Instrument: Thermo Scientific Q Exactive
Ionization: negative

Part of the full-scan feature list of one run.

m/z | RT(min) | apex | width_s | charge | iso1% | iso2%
552.144 | 8.73 | 4.2e4 | 6 | - | - | -
143.035 | 8.73 | 4.1e4 | 20 | - | - | -
149.061 | 8.73 | 3.8e4 | 28 | - | - | -
222.030 | 8.76 | 2.7e5 | 18 | - | - | -
146.046 | 8.76 | 2.4e5 | 11 | - | - | -
306.083 | 8.76 | 1.4e5 | 21 | - | - | -
127.897 | 8.76 | 1.3e5 | 20 | - | - | -
146.061 | 8.76 | 1.3e5 | 13 | - | - | -
391.125 | 8.76 | 1.3e5 | 14 | - | - | -
280.050 | 8.76 | 1.2e5 | 20 | - | - | -
232.069 | 8.76 | 9.5e4 | 21 | - | - | -
344.026 | 8.76 | 8.4e4 | 13 | - | - | -
457.097 | 8.76 | 7.1e4 | 17 | - | - | -
433.136 | 8.76 | 7.0e4 | 13 | - | - | -
130.066 | 8.76 | 6.4e4 | 15 | - | - | -
449.084 | 8.76 | 6.3e4 | 10 | - | - | -
138.987 | 8.76 | 5.6e4 | 8 | - | - | -
172.142 | 8.76 | 5.1e4 | 117 | - | - | -
239.060 | 8.76 | 4.8e4 | 23 | - | - | -
136.862 | 8.76 | 4.6e4 | 28 | - | - | -
180.041 | 8.76 | 4.3e4 | 11 | - | - | -
262.023 | 8.76 | 4.3e4 | 14 | - | - | -
168.030 | 8.76 | 4.2e4 | 115 | - | - | -
104.034 | 8.76 | 3.9e4 | 115 | - | - | -
435.115 | 8.76 | 3.6e4 | 11 | - | - | -
165.007 | 8.78 | 1.9e5 | 6 | - | - | -
140.964 | 8.78 | 1.7e5 | 6 | - | - | -
150.002 | 8.78 | 1.1e5 | 270 | - | - | -
102.020 | 8.78 | 9.6e4 | 23 | - | - | -
427.118 | 8.78 | 6.4e4 | 10 | - | - | -
155.108 | 8.78 | 5.1e4 | 118 | - | - | -
219.077 | 8.78 | 4.4e4 | 28 | - | - | -
160.936 | 8.78 | 4.4e4 | 17 | - | - | -
175.995 | 8.78 | 4.2e4 | 7 | - | - | -
141.056 | 8.78 | 4.1e4 | 117 | - | - | -
411.141 | 8.78 | 3.8e4 | 14 | - | - | -
124.040 | 8.78 | 3.7e4 | 37 | - | - | -
126.905 | 8.80 | 4.2e5 | 47 | - | - | -
114.936 | 8.80 | 6.2e4 | 14 | - | - | -
213.015 | 8.80 | 4.6e4 | 31 | - | - | -
169.123 | 8.80 | 4.0e4 | 27 | - | - | -
173.118 | 8.80 | 3.8e4 | 44 | - | - | -
189.070 | 8.83 | 8.8e4 | 10 | - | - | -
233.057 | 8.83 | 8.6e4 | 14 | - | - | -
164.097 | 8.83 | 7.6e4 | 11 | - | - | -
250.145 | 8.83 | 5.4e4 | 31 | - | - | -
116.934 | 8.83 | 3.7e4 | 28 | - | - | -
116.035 | 8.85 | 3.1e5 | 9 | - | - | -
112.986 | 8.85 | 3.0e5 | 118 | - | - | -
140.963 | 8.85 | 1.8e5 | 11 | - | - | -
141.070 | 8.85 | 1.7e5 | 7 | - | - | -
130.051 | 8.85 | 1.6e5 | 23 | - | - | -
165.142 | 8.85 | 1.4e5 | 7 | - | - | -
260.083 | 8.85 | 8.0e4 | 21 | - | - | -
164.102 | 8.85 | 7.4e4 | 14 | - | - | -
352.039 | 8.85 | 6.9e4 | 25 | - | - | -
128.045 | 8.85 | 6.7e4 | 121 | - | - | -
327.995 | 8.85 | 4.7e4 | 20 | - | - | -
89.051 | 8.85 | 4.0e4 | 30 | - | - | -
137.035 | 8.88 | 1.3e5 | 32 | - | - | -
310.029 | 8.88 | 1.1e5 | 30 | - | - | -
238.040 | 8.88 | 9.7e4 | 21 | - | - | -
183.005 | 8.88 | 9.1e4 | 122 | - | - | -
362.054 | 8.88 | 6.2e4 | 23 | - | - | -
93.046 | 8.88 | 5.4e4 | 11 | - | - | -
233.064 | 8.88 | 4.4e4 | 16 | - | - | -
217.105 | 8.88 | 4.3e4 | 23 | - | - | -
162.056 | 8.88 | 3.7e4 | 24 | - | - | -
202.029 | 8.90 | 9.6e4 | 60 | - | - | -
112.052 | 8.92 | 3.3e5 | 16 | - | - | -
222.937 | 8.92 | 4.1e4 | 17 | - | - | -
223.020 | 8.95 | 1.5e5 | 78 | - | - | -
376.000 | 8.95 | 4.8e4 | 11 | - | - | -
216.901 | 8.95 | 4.2e4 | 55 | - | - | -
246.981 | 8.97 | 9.4e4 | 16 | - | - | -
256.996 | 8.97 | 6.5e4 | 17 | - | - | -
299.006 | 8.97 | 6.4e4 | 53 | - | - | -
270.942 | 8.97 | 6.3e4 | 17 | - | - | -
219.007 | 8.97 | 4.5e4 | 51 | - | - | -
188.939 | 8.99 | 9.5e4 | 13 | - | - | -
228.932 | 8.99 | 8.8e4 | 14 | - | - | -
123.989 | 8.99 | 6.4e4 | 14 | - | - | -
190.051 | 8.99 | 5.2e4 | 17 | - | - | -
286.974 | 8.99 | 4.7e4 | 16 | - | - | -
126.020 | 8.99 | 4.0e4 | 17 | - | - | -
140.963 | 9.02 | 1.5e5 | 32 | - | - | -
207.077 | 9.02 | 5.4e4 | 10 | - | - | -
88.998 | 9.02 | 3.8e4 | 31 | - | - | -
242.078 | 9.04 | 2.2e5 | 11 | 1 | 12 | -
74.962 | 9.04 | 4.5e4 | 62 | - | - | -
159.015 | 9.04 | 3.8e4 | 18 | - | - | -
267.233 | 9.04 | 3.7e4 | 45 | - | - | -
130.104 | 9.07 | 3.9e5 | 15 | - | - | -
317.148 | 9.07 | 2.0e5 | 10 | 1 | 11 | -
131.139 | 9.09 | 3.1e5 | 11 | - | - | -
246.066 | 9.09 | 2.5e5 | 17 | - | - | -
130.065 | 9.09 | 2.1e5 | 10 | - | - | -
411.107 | 9.09 | 1.1e5 | 10 | - | - | -
269.249 | 9.09 | 8.4e4 | 24 | - | - | -
129.993 | 9.09 | 8.3e4 | 11 | - | - | -
130.182 | 9.09 | 8.1e4 | 10 | - | - | -
151.061 | 9.09 | 6.9e4 | 62 | - | - | -
413.102 | 9.09 | 6.8e4 | 6 | - | - | -
213.149 | 9.09 | 6.1e4 | 11 | - | - | -
399.142 | 9.09 | 5.3e4 | 6 | - | - | -
254.221 | 9.09 | 5.3e4 | 14 | - | - | -
158.989 | 9.09 | 5.3e4 | 68 | - | - | -
120.987 | 9.09 | 4.4e4 | 136 | - | - | -
357.109 | 9.11 | 2.6e5 | 15 | 1 | 27 | -
317.102 | 9.11 | 2.4e5 | 10 | - | - | -
143.071 | 9.11 | 2.2e5 | 135 | - | - | -
448.196 | 9.11 | 2.2e5 | 7 | - | - | -
359.150 | 9.11 | 1.5e5 | 11 | - | - | -
218.093 | 9.11 | 9.3e4 | 59 | - | - | -
265.148 | 9.11 | 9.3e4 | 20 | - | - | -
343.172 | 9.11 | 9.1e4 | 6 | - | - | -
318.055 | 9.11 | 8.6e4 | 15 | - | - | -
122.022 | 9.11 | 8.0e4 | 22 | - | - | -
121.014 | 9.11 | 7.2e4 | 15 | - | - | -
89.926 | 9.11 | 7.1e4 | 11 | - | - | -
370.079 | 9.11 | 7.0e4 | 6 | - | - | -
339.200 | 9.11 | 6.5e4 | 20 | - | - | -
129.019 | 9.11 | 6.5e4 | 14 | - | - | -
459.126 | 9.11 | 6.2e4 | 7 | - | - | -
95.976 | 9.11 | 6.0e4 | 23 | - | - | -
126.020 | 9.11 | 5.6e4 | 8 | - | - | -
198.075 | 9.11 | 5.2e4 | 8 | - | - | -
436.240 | 9.11 | 5.1e4 | 8 | - | - | -
214.070 | 9.14 | 3.3e5 | 14 | 1 | 6 | -
227.202 | 9.14 | 2.4e5 | 189 | - | - | -
113.061 | 9.14 | 2.2e5 | 15 | - | - | -
284.268 | 9.14 | 2.0e5 | 22 | - | - | -
252.083 | 9.14 | 2.0e5 | 17 | - | - | -
204.055 | 9.14 | 1.9e5 | 17 | - | - | -
215.065 | 9.14 | 1.9e5 | 22 | - | - | -
246.028 | 9.14 | 1.7e5 | 15 | - | - | -
317.139 | 9.14 | 1.6e5 | 10 | - | - | -
323.157 | 9.14 | 1.6e5 | 11 | - | - | -
294.094 | 9.14 | 1.3e5 | 14 | - | - | -
199.055 | 9.14 | 1.2e5 | 23 | - | - | -
268.122 | 9.14 | 1.1e5 | 15 | - | - | -
299.138 | 9.14 | 1.0e5 | 11 | - | - | -
190.043 | 9.14 | 1.0e5 | 13 | - | - | -
389.128 | 9.14 | 1.0e5 | 8 | - | - | -
198.954 | 9.14 | 7.8e4 | 18 | - | - | -
319.097 | 9.14 | 7.4e4 | 11 | - | - | -
381.115 | 9.14 | 7.2e4 | 8 | - | - | -
161.036 | 9.14 | 6.4e4 | 73 | - | - | -
297.153 | 9.14 | 5.9e4 | 11 | - | - | -
421.226 | 9.14 | 5.6e4 | 7 | - | - | -
294.010 | 9.14 | 5.3e4 | 10 | - | - | -
227.075 | 9.14 | 4.9e4 | 11 | - | - | -
304.052 | 9.14 | 4.9e4 | 6 | - | - | -
281.249 | 9.16 | 3.3e5 | 44 | - | - | -
272.099 | 9.16 | 2.4e5 | 17 | - | - | -
228.064 | 9.16 | 1.6e5 | 18 | - | - | -
293.176 | 9.16 | 1.4e5 | 21 | 1 | 17 | -
365.167 | 9.16 | 1.0e5 | 11 | - | - | -
307.047 | 9.16 | 9.2e4 | 10 | - | - | -
138.987 | 9.16 | 8.6e4 | 17 | - | - | -
166.014 | 9.16 | 6.0e4 | 15 | - | - | -
248.057 | 9.16 | 5.3e4 | 8 | - | - | -
310.042 | 9.16 | 4.5e4 | 21 | - | - | -
120.016 | 9.18 | 1.6e5 | 17 | - | - | -
129.894 | 9.18 | 6.2e4 | 14 | - | - | -
188.046 | 9.21 | 2.8e5 | 18 | - | - | -
109.041 | 9.21 | 1.2e5 | 48 | - | - | -
269.212 | 9.21 | 8.7e4 | 51 | - | - | -
289.080 | 9.21 | 7.6e4 | 14 | - | - | -
148.952 | 9.21 | 6.6e4 | 27 | - | - | -
91.030 | 9.21 | 6.3e4 | 7 | - | - | -
248.023 | 9.21 | 6.1e4 | 13 | - | - | -
243.062 | 9.21 | 5.3e4 | 8 | - | - | -
274.097 | 9.21 | 4.6e4 | 8 | - | - | -
179.038 | 9.23 | 3.8e5 | 8 | - | - | -
241.217 | 9.23 | 1.6e5 | 55 | - | - | -
265.075 | 9.23 | 1.4e5 | 166 | - | - | -
276.044 | 9.23 | 1.4e5 | 18 | - | - | -
417.322 | 9.23 | 1.2e5 | 58 | 1 | 44 | -
221.093 | 9.23 | 8.9e4 | 10 | - | - | -
279.233 | 9.23 | 7.4e4 | 16 | - | - | -
168.030 | 9.23 | 5.3e4 | 25 | - | - | -
111.009 | 9.23 | 4.8e4 | 16 | - | - | -
331.141 | 9.23 | 4.0e4 | 13 | - | - | -
238.969 | 9.23 | 3.8e4 | 6 | - | - | -
332.145 | 9.25 | 3.6e5 | 31 | 1 | 10 | -
114.020 | 9.25 | 9.1e4 | 129 | - | - | -
94.925 | 9.25 | 6.8e4 | 8 | - | - | -
342.016 | 9.25 | 5.1e4 | 15 | - | - | -
171.083 | 9.25 | 4.9e4 | 13 | - | - | -
145.087 | 9.25 | 4.7e4 | 17 | - | - | -
218.999 | 9.25 | 3.7e4 | 54 | - | - | -
112.052 | 9.27 | 3.5e5 | 21 | - | - | -
130.066 | 9.27 | 1.4e5 | 21 | - | - | -
87.020 | 9.27 | 5.8e4 | 28 | - | - | -
215.129 | 9.27 | 5.6e4 | 10 | - | - | -
288.155 | 9.27 | 4.4e4 | 21 | - | - | -
190.026 | 9.27 | 4.2e4 | 47 | - | - | -
102.064 | 9.27 | 3.6e4 | 21 | - | - | -
137.024 | 9.30 | 8.9e4 | 45 | - | - | -
